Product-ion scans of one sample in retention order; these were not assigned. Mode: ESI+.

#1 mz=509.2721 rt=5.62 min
very strong (above 60% of base peak) | 509.2692
medium (5-25%) | 107.0439; 107.0830; 147.0798; 149.0980; 162.0117; 166.0546; 178.1612; 191.1853; 198.0850; 203.0539; 215.1515; 215.1719; 228.1603; 259.0244; 283.1498; 287.1578; 308.0702; 339.1838; 349.0477; 395.4120; 489.2728

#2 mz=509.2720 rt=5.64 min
very strong (above 60% of base peak) | 509.2708
medium (5-25%) | 115.0828; 138.0867; 145.0925; 146.0999; 164.9265; 167.1036; 192.8983; 196.1616; 209.1088; 220.0981; 234.9901; 237.1342; 247.1673; 281.7194; 324.3067; 336.2131; 354.7635; 356.8670; 389.1551; 459.2237; 507.2999

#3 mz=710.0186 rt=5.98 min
very strong (above 60% of base peak) | 326.2409
strong (25-60%) | 327.2450
medium (5-25%) | 156.0988; 244.0501; 255.1712; 259.1987; 299.1989; 328.2386; 345.1991; 354.2725; 355.2767; 389.2240; 425.3034; 439.3293; 453.3472; 510.3674; 511.3704; 524.3778; 530.9956; 566.4202; 570.4190; 708.1921

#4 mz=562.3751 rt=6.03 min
very strong (above 60% of base peak) | 104.1051; 562.3727
strong (25-60%) | 132.1011
medium (5-25%) | 93.0620; 121.0989; 127.0774; 164.1136; 176.1188; 178.1021; 194.9890; 215.0584; 215.1429; 248.2486; 252.1431; 275.1427; 301.2284; 359.1662; 406.9908; 416.3438; 439.3636; 504.2548; 511.2670

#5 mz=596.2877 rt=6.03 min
very strong (above 60% of base peak) | 596.2845
medium (5-25%) | 143.0790; 145.0953; 159.1151; 163.1118; 178.0446; 191.1470; 233.1357; 256.0768; 357.1911; 420.3323; 435.2390; 451.2557; 452.2283; 466.2256; 477.2504; 521.2531; 527.3115; 550.2703; 566.2720; 567.2811; 568.2909

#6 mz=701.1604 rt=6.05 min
very strong (above 60% of base peak) | 665.1849; 701.1628
strong (25-60%) | 383.2199; 389.2281; 607.1456; 666.1929; 667.1862; 668.1848; 668.2323
medium (5-25%) | 119.0816; 282.1172; 313.2099; 326.2411; 335.1868; 341.2171; 355.1767; 374.2394; 381.2072; 382.2071; 421.2739; 515.2928; 609.1338

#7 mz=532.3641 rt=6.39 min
very strong (above 60% of base peak) | 286.1812
strong (25-60%) | 91.0522; 268.1678; 269.1555; 287.1875; 464.3204; 496.3423; 497.3505
medium (5-25%) | 132.0825; 171.0821; 185.0969; 197.1084; 209.0833; 223.1456; 227.1387; 270.1599; 337.2815; 365.2014; 380.2625; 389.2030; 465.3204; 483.3282

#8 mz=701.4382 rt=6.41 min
very strong (above 60% of base peak) | 343.2252; 361.2343
strong (25-60%) | 365.2060; 701.4391
medium (5-25%) | 155.0983; 169.1865; 210.1336; 230.1219; 329.1722; 337.1030; 344.2243; 357.2054; 362.2360; 365.1426; 367.2216; 371.1765; 383.2160; 385.2361; 396.2339; 547.3400; 639.1274; 671.4216

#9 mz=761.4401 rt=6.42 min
very strong (above 60% of base peak) | 296.1648; 409.2466
strong (25-60%) | 135.0770; 321.2404; 365.2023; 410.2537
medium (5-25%) | 107.0808; 266.2816; 297.1672; 298.1856; 321.2998; 322.2431; 323.2459; 338.2504; 371.2378; 384.2184; 411.2487; 415.2420; 421.2319; 422.2262; 438.3013; 439.2994

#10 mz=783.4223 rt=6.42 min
very strong (above 60% of base peak) | 783.4229
strong (25-60%) | 383.2185; 417.2378; 443.1710; 460.2823
medium (5-25%) | 177.0695; 180.1485; 240.7326; 257.1558; 335.1755; 343.2310; 365.1008; 366.2107; 371.2195; 431.2502; 432.2707; 447.2857; 448.1817; 467.1817; 511.2301; 577.2459; 682.9784

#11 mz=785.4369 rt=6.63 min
very strong (above 60% of base peak) | 785.4344
medium (5-25%) | 104.1034; 134.0475; 183.1760; 194.1068; 199.0511; 345.2359; 349.2550; 355.1343; 374.1503; 375.2585; 377.1863; 429.2091; 434.3036; 438.7293; 445.2814; 467.3748; 476.2175; 493.2946; 504.3472; 608.4371; 624.0948

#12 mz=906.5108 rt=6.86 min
very strong (above 60% of base peak) | 906.5128
medium (5-25%) | 161.0920; 167.0834; 168.0432; 182.1070; 254.8184; 347.2191; 373.2385; 388.2231; 397.2363; 499.3271; 527.3155; 550.2977; 557.2631; 577.3420; 587.3004; 594.1659; 636.5225; 645.1779; 732.4214; 758.3022; 863.5205

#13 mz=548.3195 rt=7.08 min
very strong (above 60% of base peak) | 548.3246
strong (25-60%) | 104.1056; 194.0771; 341.3075; 461.2621; 476.2968; 477.3019; 487.2803; 531.3183
medium (5-25%) | 91.0555; 139.1099; 184.0710; 207.1738; 251.1229; 344.2204; 345.2335; 362.2329; 380.1748; 443.2577; 459.2852; 462.2650; 530.3165

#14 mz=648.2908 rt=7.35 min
very strong (above 60% of base peak) | 347.1963; 473.3015; 532.3718
strong (25-60%) | 104.1057; 348.1990; 474.3017; 533.3860
medium (5-25%) | 89.9547; 146.9762; 181.1186; 194.1100; 277.1973; 327.6885; 334.1650; 337.1063; 344.2585; 345.1738; 347.2585; 347.3822; 473.3730; 475.1562; 599.2599

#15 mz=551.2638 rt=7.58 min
very strong (above 60% of base peak) | 551.2642
strong (25-60%) | 523.2668; 533.2553
medium (5-25%) | 97.1013; 119.0860; 161.0845; 173.1346; 181.0785; 251.0231; 253.1332; 270.0372; 288.0007; 293.1683; 336.8047; 369.2953; 393.1978; 461.2480; 477.2584; 477.3340; 493.2180; 524.2618; 534.2542

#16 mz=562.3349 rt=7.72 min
very strong (above 60% of base peak) | 338.1553; 562.3390
strong (25-60%) | 176.0664; 241.1030; 339.1551
medium (5-25%) | 89.9321; 135.0807; 151.1089; 185.0914; 207.1104; 209.0488; 227.1225; 237.1561; 249.1104; 249.1574; 295.1100; 338.0789; 343.2006; 365.2074; 373.2074; 381.2399; 491.2357

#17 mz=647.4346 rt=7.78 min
very strong (above 60% of base peak) | 343.1957; 344.1965
strong (25-60%) | 361.2072
medium (5-25%) | 93.0658; 159.1075; 199.1497; 223.1735; 232.0611; 266.1983; 304.2131; 318.2256; 323.2328; 327.2161; 362.2066; 373.1751; 402.3599; 434.1870; 501.5197; 509.2552; 519.4915; 545.2222; 632.5070

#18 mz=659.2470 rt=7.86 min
very strong (above 60% of base peak) | 659.2476
medium (5-25%) | 80.9480; 142.9457; 161.1325; 177.1227; 230.0922; 244.1470; 245.1450; 251.0943; 294.2108; 305.0319; 331.2716; 337.1976; 371.2615; 375.2277; 376.2312; 509.4527; 600.2307; 625.3137; 627.2182; 628.2230; 639.2744

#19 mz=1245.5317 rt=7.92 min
very strong (above 60% of base peak) | 609.2707
strong (25-60%) | 610.2711
medium (5-25%) | 603.2249; 611.2751
weak (below 5%) | 129.8304; 362.1934; 403.2827; 426.9968; 604.2211; 605.2328; 608.3282; 609.9539; 610.0864; 632.2545; 659.2565; 660.2481; 769.5594; 805.1357; 837.4260; 911.0437; 924.8295; 1066.0889

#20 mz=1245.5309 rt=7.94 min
very strong (above 60% of base peak) | 609.2715
strong (25-60%) | 610.2746
medium (5-25%) | 611.2800; 659.2498; 1096.4924
weak (below 5%) | 409.4048; 409.4370; 494.1885; 563.4471; 603.2484; 605.2347; 609.1356; 610.1222; 613.2638; 613.4804; 631.2427; 638.4358; 659.3177; 660.2745; 840.4910; 924.5778; 1032.2244

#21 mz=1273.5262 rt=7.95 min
very strong (above 60% of base peak) | 637.2643
strong (25-60%) | 619.2584
medium (5-25%) | 151.1092; 187.0822; 604.9872; 620.2554; 621.2518; 627.3041; 632.2501; 633.3279; 637.0754; 638.2734; 639.2824; 640.3027; 642.7123; 659.2387; 660.2475; 670.4558; 956.3066; 1009.5942; 1137.8777; 1251.5105

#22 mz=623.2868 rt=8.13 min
very strong (above 60% of base peak) | 591.2628; 623.2880
strong (25-60%) | 531.2416; 549.2537; 559.2324; 592.2615
medium (5-25%) | 271.2690; 459.2137; 459.2509; 485.2332; 486.2015; 513.2348; 515.2449; 516.2439; 521.2599; 532.2402; 541.2203; 542.2217; 546.2722; 548.2792; 550.2530; 560.2354

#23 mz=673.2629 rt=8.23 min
very strong (above 60% of base peak) | 673.2623
strong (25-60%) | 642.2498
medium (5-25%) | 541.1835; 556.2090; 587.2213; 641.2396; 643.2408; 644.2484
weak (below 5%) | 165.1263; 223.0935; 286.7036; 300.8009; 442.6617; 443.3856; 542.1942; 588.2341; 593.2755; 599.2264; 610.2546; 642.0068; 642.0522; 643.3927

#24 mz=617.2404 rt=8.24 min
very strong (above 60% of base peak) | 543.2008; 617.2369
strong (25-60%) | 322.2507; 498.2008; 499.2086; 544.2094; 545.2141; 558.2251; 561.2516; 593.2764
medium (5-25%) | 151.1102; 152.0049; 253.7601; 321.2487; 323.2524; 500.2272; 514.2202; 535.1831; 546.2066; 557.2327; 560.2383; 575.2766

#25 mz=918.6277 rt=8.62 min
very strong (above 60% of base peak) | 104.1189; 123.1154; 135.1223; 167.0448; 189.0582; 196.8697; 258.8130; 265.0996; 287.1711; 297.1808; 314.7827; 335.1065; 337.1191; 476.3395; 527.3243; 553.3467; 572.5942; 578.6177; 601.6071; 603.3832; 634.5477; 786.4036

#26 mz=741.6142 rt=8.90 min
very strong (above 60% of base peak) | 741.6121
strong (25-60%) | 367.7807; 380.3172
medium (5-25%) | 116.0755; 207.1363; 233.0264; 314.7776; 316.7829; 336.3417; 357.2358; 364.8274; 365.7821; 366.8244; 367.8604; 370.7471; 381.3266; 396.4051; 397.3238; 418.7891; 440.3864; 475.7893; 603.5256

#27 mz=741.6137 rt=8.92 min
very strong (above 60% of base peak) | 741.6113
strong (25-60%) | 364.8260; 380.3161
medium (5-25%) | 116.0664; 311.8230; 314.7813; 334.8780; 359.8669; 362.8246; 365.7780; 367.7835; 368.8179; 369.7805; 372.7268; 372.7724; 398.3089; 415.7804; 418.7943; 419.8273; 420.7813; 425.7404; 439.3904

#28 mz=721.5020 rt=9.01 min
very strong (above 60% of base peak) | 721.5048
medium (5-25%) | 60.9234; 95.0824; 100.1095; 120.0837; 191.0505; 191.1824; 207.1361; 275.2645; 284.8280; 291.9957; 314.7824; 326.7497; 341.0114; 343.0348; 347.9575; 349.9622; 350.9222; 352.9161; 495.3858; 639.4092; 718.1968

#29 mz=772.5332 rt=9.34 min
very strong (above 60% of base peak) | 772.5302
medium (5-25%) | 89.0559; 140.0610; 150.0529; 196.8661; 217.1508; 256.8186; 289.9338; 314.7794; 374.7284; 387.1903; 399.7572; 423.7588; 432.7030; 442.1892; 446.6900; 519.2675; 573.7756; 574.1804; 608.5875; 619.4769; 719.0134

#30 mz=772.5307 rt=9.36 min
very strong (above 60% of base peak) | 772.5269
medium (5-25%) | 80.9427; 135.0416; 167.0424; 198.8553; 204.0693; 205.0815; 256.8137; 281.1066; 324.1787; 342.7656; 351.9209; 367.7803; 370.8824; 423.2308; 427.7289; 430.6918; 431.1768; 452.6680; 455.2676; 548.6003; 560.6190

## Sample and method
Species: Porites
MS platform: maXis
Study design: Coral (Porites) samples were collected to allow 3D visualization of the coral metabolome.
This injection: material: coral tissue
Data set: 3D Coral Metabolomics
